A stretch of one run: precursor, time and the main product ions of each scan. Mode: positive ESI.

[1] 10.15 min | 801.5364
143.120 12
162.995 11
200.955 10
226.946 14
298.270 12
340.726 10
430.200 10
466.137 11
694.462 12
733.543 100
734.544 40
735.544 15
763.504 10
799.467 11

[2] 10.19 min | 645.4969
112.018 1
147.117 1
184.889 1
221.053 1
226.953 1
288.929 1
306.900 1
401.235 1
498.126 2
638.505 2
641.421 1
643.396 2
643.452 2
645.492 100

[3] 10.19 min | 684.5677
133.083 11
134.112 7
161.211 8
174.075 20
215.163 8
403.399 10
580.307 8
581.312 17
601.286 8
667.538 34
668.543 14
681.330 21
682.322 9
684.563 100

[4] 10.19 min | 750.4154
203.140 10
311.262 7
312.259 6
335.258 11
378.895 6
571.466 6
693.352 10
709.379 100
710.385 58
711.381 71
712.390 26
713.394 10
732.566 6
746.848 9

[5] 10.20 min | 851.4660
315.195 18
317.206 14
389.233 19
579.286 13
583.263 54
584.258 29
597.218 15
627.452 28
628.462 16
629.464 20
814.492 20
837.469 14
848.501 13
851.457 100

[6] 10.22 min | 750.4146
173.134 7
226.956 8
313.266 6
335.253 9
456.829 6
589.468 6
694.343 7
695.329 7
696.335 10
709.381 100
710.380 40
711.374 39
712.386 21
713.378 8

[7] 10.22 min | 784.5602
137.130 7
226.948 18
280.884 8
373.106 8
415.159 7
495.295 9
521.337 8
533.273 8
608.517 41
609.523 14
650.789 12
681.415 18
781.556 11
784.553 100

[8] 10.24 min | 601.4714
116.111 1
226.947 2
454.492 1
461.263 1
527.603 1
532.401 1
598.387 1
598.453 1
598.508 1
599.347 1
599.403 1
599.446 2
599.484 1
601.465 100

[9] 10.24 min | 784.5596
226.949 8
315.187 10
497.313 12
533.275 8
608.524 31
608.585 7
609.521 28
610.527 7
650.528 7
673.454 7
681.418 13
682.421 10
780.479 9
784.553 100

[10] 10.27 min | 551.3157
142.938 11
231.216 5
242.243 5
345.200 6
366.252 5
380.391 5
389.348 5
430.939 6
449.200 5
481.278 6
483.267 5
533.269 7
549.352 11
551.312 100

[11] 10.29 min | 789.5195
158.965 1
226.953 2
315.193 3
497.310 12
533.269 5
534.217 1
534.271 2
627.448 1
757.538 1
768.582 1
786.538 2
787.033 2
787.538 3
789.513 100

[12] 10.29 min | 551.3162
142.132 4
142.935 7
149.093 4
290.969 5
296.173 5
335.234 5
361.954 5
425.215 10
476.298 4
511.280 8
536.449 8
548.353 7
549.354 7
551.313 100

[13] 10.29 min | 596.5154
112.125 18
121.106 16
133.084 33
142.937 27
327.202 23
492.551 18
511.216 21
525.286 21
579.484 88
580.477 62
593.397 19
593.551 20
594.416 16
596.509 100

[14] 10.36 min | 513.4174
142.938 22
143.945 4
215.026 2
226.954 4
242.930 4
306.896 3
436.680 3
510.345 5
510.559 4
510.858 4
511.312 4
511.404 3
511.562 2
513.413 100

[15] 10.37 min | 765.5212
162.904 8
164.930 9
223.207 8
226.962 17
313.270 14
478.481 9
480.774 9
497.309 33
498.314 12
522.315 9
566.907 8
605.478 9
640.252 9
765.513 100

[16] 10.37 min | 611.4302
73.947 40
200.958 45
217.107 44
257.103 41
573.853 40
574.343 42
577.304 44
582.397 42
608.356 54
608.940 61
609.085 49
609.377 66
609.415 66
609.471 100

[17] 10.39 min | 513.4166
142.936 17
144.931 6
158.970 8
190.874 5
226.947 6
255.287 7
475.312 5
510.343 5
510.594 7
511.272 7
511.318 5
511.371 6
511.860 6
513.412 100

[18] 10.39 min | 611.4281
149.142 8
174.149 5
181.152 5
185.132 6
226.956 6
242.928 5
290.246 6
335.117 5
366.302 5
547.146 6
608.466 7
609.416 8
609.466 10
611.422 100

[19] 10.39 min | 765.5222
133.088 11
210.015 11
226.954 17
229.151 14
294.183 12
333.247 11
469.283 12
497.308 22
509.271 13
603.459 11
649.327 13
762.569 14
763.532 26
765.515 100

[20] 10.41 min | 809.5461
226.947 12
373.106 5
385.173 5
497.308 13
569.332 7
611.371 8
640.424 5
721.447 18
722.452 4
723.464 4
791.529 8
792.543 5
807.544 4
809.540 100

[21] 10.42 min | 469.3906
178.145 62
192.066 48
195.126 50
265.969 48
332.913 47
350.255 50
392.070 44
411.340 56
427.183 46
451.328 43
465.496 48
466.529 72
467.221 48
467.322 100

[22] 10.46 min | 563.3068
158.962 8
226.953 10
362.930 8
430.910 9
434.247 3
435.252 6
447.217 7
462.249 3
523.283 5
534.261 3
535.267 4
560.390 6
561.401 9
563.300 100

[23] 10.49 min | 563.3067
142.938 4
226.951 10
362.925 8
430.915 6
433.201 4
435.254 6
447.217 5
461.231 3
535.268 7
535.300 4
536.306 3
561.236 3
561.401 6
563.300 100

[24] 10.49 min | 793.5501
97.099 10
158.960 16
252.874 17
320.862 15
326.174 10
341.268 10
497.305 33
498.314 21
508.169 11
522.623 12
710.360 11
722.529 15
790.531 13
793.544 100

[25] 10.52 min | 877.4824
226.950 79
252.873 52
324.201 46
457.365 42
583.250 100
584.250 90
615.495 69
616.515 41
623.234 49
671.388 47
682.417 50
839.492 92
840.499 43
855.491 46

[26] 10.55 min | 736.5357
142.937 11
226.955 26
300.288 10
341.318 11
428.188 12
437.376 15
483.313 10
557.517 11
670.371 17
682.499 10
696.567 11
733.403 18
734.471 13
736.535 100

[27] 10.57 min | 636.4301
226.955 18
362.923 15
396.216 17
430.904 15
436.208 13
438.226 8
569.320 7
578.362 6
615.424 7
620.688 7
633.422 10
634.410 44
634.463 14
636.423 100

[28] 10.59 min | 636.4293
158.963 6
226.952 9
294.938 3
362.923 9
396.214 4
430.910 7
438.226 7
498.901 3
621.434 3
633.350 3
633.412 6
633.448 7
634.411 12
636.424 100

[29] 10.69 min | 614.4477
226.952 7
276.280 10
280.220 8
302.260 7
356.221 10
374.235 9
401.358 7
596.427 7
611.418 33
611.915 20
612.377 12
612.424 26
612.562 8
614.441 100

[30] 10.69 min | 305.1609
117.959 8
160.063 9
171.991 8
195.062 9
238.904 10
254.068 7
299.246 10
303.128 4
305.159 100

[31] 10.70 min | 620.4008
104.964 11
179.063 11
238.063 17
375.123 13
378.174 11
381.195 15
537.289 32
586.444 13
617.379 17
617.480 14
618.334 13
618.427 13
618.468 24
620.394 100

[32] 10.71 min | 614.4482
187.101 10
280.224 13
356.222 21
374.232 16
457.386 10
491.193 11
594.409 12
596.429 15
611.330 19
611.423 40
611.592 11
611.921 15
612.446 22
614.440 100

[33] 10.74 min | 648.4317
226.960 12
231.105 12
235.129 12
273.162 15
288.135 12
362.920 14
394.197 11
430.914 17
484.341 16
581.376 11
583.446 12
609.370 15
646.408 20
648.428 100

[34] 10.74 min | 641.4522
209.053 14
228.027 30
232.074 13
284.266 12
366.131 12
506.529 12
637.430 24
638.224 12
638.425 57
638.673 14
638.883 12
639.409 100
639.816 15
641.447 86

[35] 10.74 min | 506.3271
141.125 59
184.886 63
226.071 59
228.230 76
285.328 71
324.334 57
433.260 100
437.230 65
440.244 81
465.484 62
474.324 62
478.376 65
503.283 63
504.668 75

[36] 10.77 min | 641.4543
142.937 7
226.951 8
259.115 7
283.264 6
304.166 8
381.169 7
456.974 7
632.605 8
637.440 15
638.423 44
639.332 8
639.416 38
639.950 8
641.448 100

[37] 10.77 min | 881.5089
141.850 12
226.954 23
232.906 17
292.231 12
529.156 14
565.056 12
583.253 53
584.259 27
625.246 17
727.490 12
878.526 13
879.487 100
879.576 12
881.503 77

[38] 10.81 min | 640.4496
108.047 1
168.064 2
185.138 1
272.197 1
330.242 3
386.237 2
414.282 3
603.909 1
623.542 1
636.425 6
637.427 10
637.968 3
638.424 9
640.445 100

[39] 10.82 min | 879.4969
197.159 8
226.954 8
232.906 11
267.033 8
353.264 13
583.255 51
615.493 10
616.501 9
623.240 12
625.256 8
877.479 8
877.523 8
877.608 9
879.487 100

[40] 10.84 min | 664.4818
127.927 10
158.962 10
294.245 11
363.930 10
368.389 15
436.265 100
437.270 39
456.829 11
507.291 10
524.825 10
615.423 10
622.415 16
648.471 10
664.474 54

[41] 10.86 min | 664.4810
226.948 8
330.171 8
362.925 12
430.916 11
436.265 100
437.269 23
438.271 12
524.824 9
661.417 13
662.415 12
662.456 12
662.494 13
662.743 10
664.471 51

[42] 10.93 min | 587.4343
129.062 6
145.100 4
153.132 5
228.137 4
243.207 4
250.255 7
261.243 4
313.270 22
335.260 7
480.254 5
527.420 4
572.429 5
573.481 6
587.427 100

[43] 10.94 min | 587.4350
133.099 6
147.112 6
250.251 8
251.255 8
313.270 26
313.814 6
321.187 6
334.209 7
335.258 9
399.279 5
573.483 15
584.351 11
584.502 7
587.427 100

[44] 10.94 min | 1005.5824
494.569 5
587.439 5
659.363 8
660.379 4
681.336 5
682.338 6
937.583 100
938.589 76
939.591 20
940.572 10
940.608 7
959.573 6

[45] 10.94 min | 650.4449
209.119 6
354.199 5
394.200 6
396.212 11
413.130 5
438.226 5
565.505 6
579.289 5
618.349 5
646.416 8
647.419 9
648.420 35
648.516 6
650.437 100

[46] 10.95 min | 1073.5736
294.927 7
410.182 7
425.092 7
557.051 8
659.367 11
931.956 8
937.585 100
938.587 59
939.605 18
940.608 7
1007.624 8
1027.528 14
1058.638 7
1071.731 7

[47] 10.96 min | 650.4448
142.946 7
303.198 5
395.179 9
396.217 10
417.335 4
420.208 9
440.251 4
530.435 6
579.413 4
609.369 5
646.405 4
647.413 15
648.416 25
650.437 100

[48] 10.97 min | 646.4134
161.135 6
202.974 7
335.251 7
379.181 12
396.212 8
406.202 20
420.229 7
438.224 8
510.370 6
559.731 7
609.370 7
643.462 7
644.760 7
646.410 100

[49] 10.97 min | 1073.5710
285.929 8
323.194 8
475.346 9
587.417 8
652.027 9
681.400 8
937.584 100
938.586 51
939.604 16
940.584 8
1069.027 9
1069.869 8
1070.885 9
1071.736 8

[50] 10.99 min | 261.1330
125.140 8
168.008 5
221.180 8
228.140 5
259.076 14
259.116 5
259.286 6
261.129 100

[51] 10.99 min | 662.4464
157.088 13
255.198 6
379.179 7
420.224 8
438.224 17
520.414 8
529.053 6
585.482 7
627.872 7
647.437 7
659.438 12
659.612 9
660.429 7
662.439 100

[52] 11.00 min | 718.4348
395.192 22
438.243 16
629.404 12
641.545 11
646.412 19
647.406 15
650.435 100
651.435 40
652.442 21
680.459 17
698.567 19
699.556 14
715.522 12
716.570 11

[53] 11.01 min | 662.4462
142.938 70
226.951 56
316.262 41
394.199 82
436.208 100
438.225 91
455.307 41
526.337 48
622.406 39
623.386 51
648.446 40
658.426 49
659.432 38
660.422 95

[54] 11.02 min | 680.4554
142.936 10
149.134 8
423.288 8
440.235 9
488.383 8
613.340 14
636.422 28
664.450 9
672.617 8
677.441 9
677.482 10
678.440 11
678.753 8
680.451 100

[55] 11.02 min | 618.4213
164.916 14
229.208 13
250.254 15
292.111 11
332.224 25
358.210 10
576.442 12
578.393 13
600.459 11
615.371 11
615.447 14
615.496 11
616.397 20
618.414 100

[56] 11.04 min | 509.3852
158.965 6
209.159 5
210.122 5
221.139 5
226.952 6
239.078 5
295.266 5
421.317 9
441.301 7
506.390 6
507.328 41
507.438 7
507.801 10
509.382 100

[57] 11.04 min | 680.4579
277.177 50
283.270 43
409.187 43
440.254 51
451.244 44
482.306 45
543.804 44
613.380 47
616.393 49
637.418 56
638.429 100
662.447 55
677.445 63
678.422 64

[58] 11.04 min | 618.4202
125.947 6
164.942 6
250.253 18
251.254 7
298.270 8
299.277 8
332.225 10
500.473 6
551.357 6
582.451 7
601.470 8
616.397 11
616.472 8
618.415 100

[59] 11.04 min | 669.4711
115.108 8
193.135 11
362.927 8
501.355 10
566.907 8
649.454 8
665.453 10
665.911 9
666.444 9
666.494 11
667.412 17
667.463 11
667.500 13
669.466 100

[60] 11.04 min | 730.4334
494.567 12
499.219 11
649.383 10
660.418 20
661.422 11
662.443 100
663.453 30
664.444 18
727.455 44
727.988 18
728.464 20
728.552 15
728.786 14
730.425 38

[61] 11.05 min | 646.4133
243.123 26
291.200 32
388.159 27
394.201 41
396.211 56
408.216 52
438.228 48
568.462 26
643.371 29
643.481 26
644.373 55
644.425 47
644.480 40
646.408 100

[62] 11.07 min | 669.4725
162.128 8
257.107 7
291.201 9
312.293 13
372.254 8
396.224 9
546.547 8
601.516 7
610.462 10
666.453 15
667.002 7
667.226 7
667.395 12
669.465 100

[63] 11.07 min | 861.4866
296.948 12
441.295 17
501.245 11
523.626 11
553.563 11
579.387 11
583.254 34
605.231 14
618.406 11
662.424 21
793.563 12
859.449 13
859.542 37
861.479 100

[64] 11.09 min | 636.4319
158.969 9
226.951 17
379.189 9
379.290 12
396.204 9
430.924 12
542.498 9
553.337 9
620.433 14
622.444 12
633.426 8
634.415 14
634.475 9
636.424 100

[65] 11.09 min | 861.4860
441.292 10
442.291 10
496.585 7
583.253 27
584.251 13
605.243 21
662.434 19
730.448 7
779.446 7
797.547 8
859.532 12
859.666 7
859.724 9
861.477 100

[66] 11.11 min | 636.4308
362.924 7
396.217 5
397.215 4
406.199 4
430.907 4
569.316 6
618.477 4
620.438 6
622.445 15
633.411 4
633.442 5
633.511 4
634.409 10
636.423 100

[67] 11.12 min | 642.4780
250.254 14
308.253 16
374.230 19
541.483 14
544.510 14
622.452 26
623.458 26
624.435 20
639.410 100
639.495 14
640.440 58
640.520 14
640.950 16
642.475 79

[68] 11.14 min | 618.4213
124.009 45
132.089 42
173.081 41
289.176 45
319.284 65
332.228 54
559.392 46
598.454 72
600.463 41
601.466 77
602.469 53
616.403 92
616.496 57
616.537 100

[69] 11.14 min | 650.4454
206.202 8
355.207 8
395.186 15
396.223 9
408.215 13
418.207 8
424.230 9
438.224 9
515.296 9
647.385 12
647.447 10
648.422 100
648.485 12
650.436 65

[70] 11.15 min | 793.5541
182.122 77
319.217 100
371.243 64
377.270 73
414.396 60
483.154 60
497.311 65
529.951 65
662.438 77
728.422 69
790.478 61
790.671 95
791.529 89
791.582 96

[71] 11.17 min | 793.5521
185.040 9
209.010 8
319.225 8
352.138 9
385.220 8
434.748 9
497.305 17
563.299 12
662.431 12
675.279 9
729.384 8
790.570 14
791.536 10
793.543 100

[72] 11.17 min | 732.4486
273.211 11
661.441 15
662.436 23
663.440 15
664.457 100
665.452 14
666.397 11
667.422 12
690.390 12
694.350 12
729.471 13
730.420 18
730.611 15
732.443 47

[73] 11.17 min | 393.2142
98.102 13
115.899 12
134.097 13
135.100 11
158.962 11
164.212 15
262.093 10
277.157 11
295.211 11
304.190 12
322.255 22
347.166 12
391.179 14
393.210 100

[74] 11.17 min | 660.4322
117.091 11
185.134 12
214.151 14
296.180 11
396.211 22
420.220 16
438.221 20
618.400 12
620.428 17
653.355 11
656.403 12
657.369 35
658.368 14
660.423 100

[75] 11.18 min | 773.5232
313.292 4
324.243 5
495.293 25
496.093 4
496.298 4
519.291 20
520.283 6
636.427 6
637.427 4
702.841 5
771.382 5
771.490 25
771.615 4
773.515 100

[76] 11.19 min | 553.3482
129.990 9
185.132 9
252.237 10
282.315 9
295.169 9
314.173 9
441.209 10
497.276 100
498.278 38
534.511 15
550.633 23
551.039 10
551.353 39
551.633 10

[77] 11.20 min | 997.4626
170.086 11
341.169 11
346.032 10
423.206 11
522.604 11
795.562 11
861.474 100
862.469 33
863.463 29
929.463 20
930.468 14
992.620 13
995.729 16
997.457 23

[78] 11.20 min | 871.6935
306.317 11
375.010 16
428.425 9
664.449 21
665.451 18
666.458 13
822.256 9
830.522 9
868.453 9
869.532 11
869.568 15
869.663 100
869.935 10
871.682 53

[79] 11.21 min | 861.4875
248.996 7
270.985 8
357.238 8
387.981 7
447.310 7
583.250 100
584.253 31
585.251 13
586.242 13
605.235 62
606.238 29
607.245 8
859.546 12
859.654 9

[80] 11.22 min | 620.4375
95.082 6
97.099 7
223.137 6
253.182 6
286.272 6
334.239 15
353.253 10
411.241 7
524.420 6
602.476 13
604.425 8
617.467 9
618.414 35
620.428 100

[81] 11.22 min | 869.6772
145.103 67
235.002 53
314.964 58
315.974 55
360.972 51
371.181 55
375.008 53
380.196 59
430.916 64
475.896 56
633.458 57
659.364 70
664.453 76
732.442 100

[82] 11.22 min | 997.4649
270.983 9
300.931 9
355.067 11
555.359 13
584.434 10
605.252 13
691.279 10
754.420 9
860.084 10
860.539 10
861.474 100
862.480 58
863.486 21
929.477 15

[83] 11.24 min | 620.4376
125.936 33
334.243 73
335.237 31
340.346 29
348.245 30
352.248 37
381.035 32
435.283 30
559.490 35
602.427 63
602.487 73
617.421 30
617.512 30
618.422 100

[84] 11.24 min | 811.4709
109.098 24
270.983 45
329.025 25
331.026 20
555.215 30
557.228 26
583.248 100
584.245 27
585.234 31
648.417 21
665.472 20
809.504 26
809.542 25
809.612 35

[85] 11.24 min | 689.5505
361.312 16
362.319 8
518.399 7
525.278 11
587.469 15
588.475 11
620.425 27
621.419 9
623.402 7
664.450 7
687.368 10
687.440 14
687.518 11
689.544 100

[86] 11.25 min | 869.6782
179.111 10
228.973 9
331.215 10
425.358 11
517.281 10
564.491 9
613.211 9
634.441 10
637.404 10
664.453 21
732.445 10
865.456 12
866.594 11
869.667 100

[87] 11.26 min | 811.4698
253.075 2
335.274 2
368.143 2
533.378 2
555.214 11
556.225 3
558.225 2
583.253 16
807.538 3
808.506 2
808.556 2
809.543 4
809.631 6
811.459 100

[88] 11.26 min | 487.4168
82.020 3
241.991 3
261.101 3
312.838 4
325.872 4
362.396 4
433.362 4
444.395 3
452.791 4
484.716 3
485.283 9
485.341 5
485.787 4
487.410 100

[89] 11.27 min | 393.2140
206.093 8
226.954 9
261.146 8
340.725 8
345.044 6
346.146 8
365.193 9
390.263 8
391.262 8
391.278 14
393.211 100

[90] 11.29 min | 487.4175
155.074 3
216.918 4
221.204 2
319.145 2
350.172 2
409.661 2
442.203 2
457.053 2
484.266 2
485.289 9
485.340 8
485.381 2
485.796 6
487.412 100

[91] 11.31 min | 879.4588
217.103 5
469.330 8
555.226 6
583.247 10
811.463 69
812.461 37
813.472 10
875.466 5
875.588 8
876.633 13
876.711 5
877.447 8
877.595 8
879.449 100

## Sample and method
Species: Cyanobacteria
MS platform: maXis
Study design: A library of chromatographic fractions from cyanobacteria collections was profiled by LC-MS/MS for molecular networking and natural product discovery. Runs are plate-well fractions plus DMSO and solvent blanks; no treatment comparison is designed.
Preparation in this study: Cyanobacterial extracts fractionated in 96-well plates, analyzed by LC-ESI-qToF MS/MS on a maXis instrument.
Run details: method: LC-ESI-qToF MS/MS, maXis
Title: Cyanobacteria
